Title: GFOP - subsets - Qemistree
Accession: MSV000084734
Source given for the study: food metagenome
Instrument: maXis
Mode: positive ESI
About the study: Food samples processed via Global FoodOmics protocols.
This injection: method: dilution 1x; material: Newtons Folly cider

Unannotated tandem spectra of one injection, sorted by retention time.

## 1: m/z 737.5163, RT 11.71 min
409.266 ... 69
409.768 ... 51
415.940 ... 51
438.288 ... 69
467.309 ... 49
496.337 ... 64
496.836 ... 46
525.353 ... 100
525.854 ... 47
554.370 ... 67
583.397 ... 60
583.896 ... 63
612.415 ... 47
641.438 ... 56
641.940 ... 44
670.454 ... 53
679.461 ... 41
699.474 ... 52

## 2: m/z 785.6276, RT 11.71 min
487.372 ... 27
739.502 ... 4
783.049 ... 4
785.625 ... 100

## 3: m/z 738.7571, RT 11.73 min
409.270 ... 7
438.290 ... 6
454.968 ... 4
467.306 ... 5
467.811 ... 6
496.327 ... 5
525.354 ... 7
554.370 ... 9
554.874 ... 5
583.390 ... 5
583.891 ... 6
612.410 ... 7
612.913 ... 5
641.939 ... 5
670.450 ... 5
670.961 ... 4
699.474 ... 5
738.756 ... 100

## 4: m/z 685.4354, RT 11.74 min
685.209 ... 1
685.320 ... 3
685.435 ... 100

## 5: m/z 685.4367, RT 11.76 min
553.331 ... 1
685.436 ... 100

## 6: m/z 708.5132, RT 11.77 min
439.201 ... 13
495.267 ... 43
496.265 ... 20
551.328 ... 100
552.333 ... 29
553.337 ... 8
607.391 ... 79
608.395 ... 35
609.398 ... 8
663.455 ... 73
664.460 ... 25
665.453 ... 5
706.469 ... 3

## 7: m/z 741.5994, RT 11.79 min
321.241 ... 18
322.242 ... 4
438.288 ... 3
443.349 ... 6
444.348 ... 4
496.329 ... 3
601.480 ... 35
602.484 ... 11
685.436 ... 3
686.443 ... 3
738.505 ... 62
738.758 ... 94
739.008 ... 100
739.259 ... 58
739.508 ... 30
739.758 ... 12
740.010 ... 5
741.601 ... 82

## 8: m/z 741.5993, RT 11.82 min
303.232 ... 2
321.241 ... 22
322.242 ... 4
409.271 ... 2
443.351 ... 9
444.357 ... 4
467.309 ... 2
601.481 ... 38
602.484 ... 19
603.484 ... 3
738.506 ... 44
738.757 ... 75
739.009 ... 66
739.258 ... 45
739.506 ... 20
739.758 ... 9
740.009 ... 4
741.601 ... 100

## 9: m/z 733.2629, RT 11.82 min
380.247 ... 50
409.267 ... 100
415.941 ... 42
438.288 ... 39
438.791 ... 37
447.300 ... 48
467.313 ... 53
473.980 ... 59
493.330 ... 48
496.327 ... 54
525.351 ... 68
532.026 ... 41
554.370 ... 63
583.389 ... 64
612.410 ... 44
612.913 ... 34
641.437 ... 35
641.938 ... 38

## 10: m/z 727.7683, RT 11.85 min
108.088 ... 6
117.091 ... 5
175.134 ... 7
186.128 ... 5
233.171 ... 7
342.223 ... 7
409.267 ... 9
438.290 ... 7
467.312 ... 5
487.327 ... 6
496.335 ... 8
525.343 ... 7
525.853 ... 6
583.408 ... 6
621.414 ... 6
685.435 ... 100
686.440 ... 42
687.440 ... 12

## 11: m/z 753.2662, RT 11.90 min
435.288 ... 9
438.289 ... 13
467.308 ... 15
473.975 ... 9
493.327 ... 10
496.831 ... 13
525.352 ... 20
525.852 ... 9
554.372 ... 19
583.384 ... 15
612.413 ... 10
670.452 ... 10
671.454 ... 10
729.503 ... 9
737.501 ... 10
738.754 ... 16
739.007 ... 10
753.269 ... 100

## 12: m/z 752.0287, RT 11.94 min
438.288 ... 74
447.296 ... 58
467.811 ... 70
496.827 ... 80
525.356 ... 64
525.847 ... 66
554.873 ... 62
559.510 ... 63
583.393 ... 100
641.436 ... 67
670.451 ... 57
670.961 ... 62
699.469 ... 53
699.975 ... 58
728.502 ... 53
738.510 ... 83
738.767 ... 89
739.008 ... 95
